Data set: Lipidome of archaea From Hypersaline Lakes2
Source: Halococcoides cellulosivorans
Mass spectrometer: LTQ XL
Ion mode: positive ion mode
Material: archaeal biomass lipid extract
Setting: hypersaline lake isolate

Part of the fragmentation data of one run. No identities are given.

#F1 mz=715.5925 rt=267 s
strong (>30%): 187.133 225.185 227.229 265.185 317.190 455.316 523.354 529.533 541.531 565.500 633.652 659.670 697.685 713.609
medium (5-30%): 267.233 441.433 497.421 577.416 591.630 605.662 619.551 698.738

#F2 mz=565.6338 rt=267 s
strong (>30%): 299.331 327.395 547.673
medium (5-30%): 300.349 545.643 547.013 548.646 549.609 563.540
weak (<5%): 227.201 474.837 521.940

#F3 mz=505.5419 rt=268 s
strong (>30%): 281.221 447.340 485.764 486.516 487.443 488.555 489.447
medium (5-30%): 233.201 282.213 283.010 299.020 311.228 312.174 369.712 391.242 415.173 446.209 448.454 468.490 469.428 477.412 503.567

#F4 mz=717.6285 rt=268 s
strong (>30%): 187.076 225.129 227.149 317.329 715.736
medium (5-30%): 265.172 321.323 359.358 497.471 523.433 529.468 530.564 531.561 541.492 543.610 565.571 591.457 633.382 634.521 635.532 697.703 699.632

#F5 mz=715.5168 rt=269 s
strong (>30%): 187.187 225.200 227.096 265.249 317.297 319.278 321.393 359.295 497.508 523.432 529.499 541.480 565.523 579.657 591.652 605.545 633.602 697.646 713.644
medium (5-30%): 441.485 455.354 659.506

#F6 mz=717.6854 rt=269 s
strong (>30%): 187.124 225.206 227.224 317.200 359.311 715.727
medium (5-30%): 265.164 321.358 497.507 511.513 523.540 529.562 531.656 541.600 565.503 579.488 591.534 605.409 633.656 635.584 697.709 699.628

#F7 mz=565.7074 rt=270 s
strong (>30%): 299.326 547.574 548.637
medium (5-30%): 300.351 545.630 546.970 549.537 563.576
weak (<5%): 135.146 173.064 187.162 267.237 297.093 307.288 335.253 507.509 522.014 529.533

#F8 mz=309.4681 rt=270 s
strong (>30%): 96.944 213.102 279.187 307.640

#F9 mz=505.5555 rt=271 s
strong (>30%): 281.077 447.437 486.652 487.477 488.526
medium (5-30%): 282.254 283.158 284.292 298.862 300.196 301.198 311.281 391.365 392.426 415.245 416.274 445.660 448.383 469.451 485.707 489.382 503.598

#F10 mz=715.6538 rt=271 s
strong (>30%): 187.139 225.178 227.232 265.245 279.162 317.261 359.274 523.552 529.615 541.563 551.571 565.569 579.608 591.570 633.416 697.623 698.655 713.681
medium (5-30%): 307.290 605.539 634.667 659.533

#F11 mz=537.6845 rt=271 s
strong (>30%): 282.345 519.528
medium (5-30%): 309.346 342.420 479.404 517.537 518.622 520.555 521.581 535.470
weak (<5%): 203.243 217.180 231.175 341.387

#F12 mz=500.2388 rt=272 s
strong (>30%): 483.485
medium (5-30%): 359.342 465.461 481.431 482.784
weak (<5%): 217.265 227.282 281.341 360.289 401.484 447.488 480.434 498.503
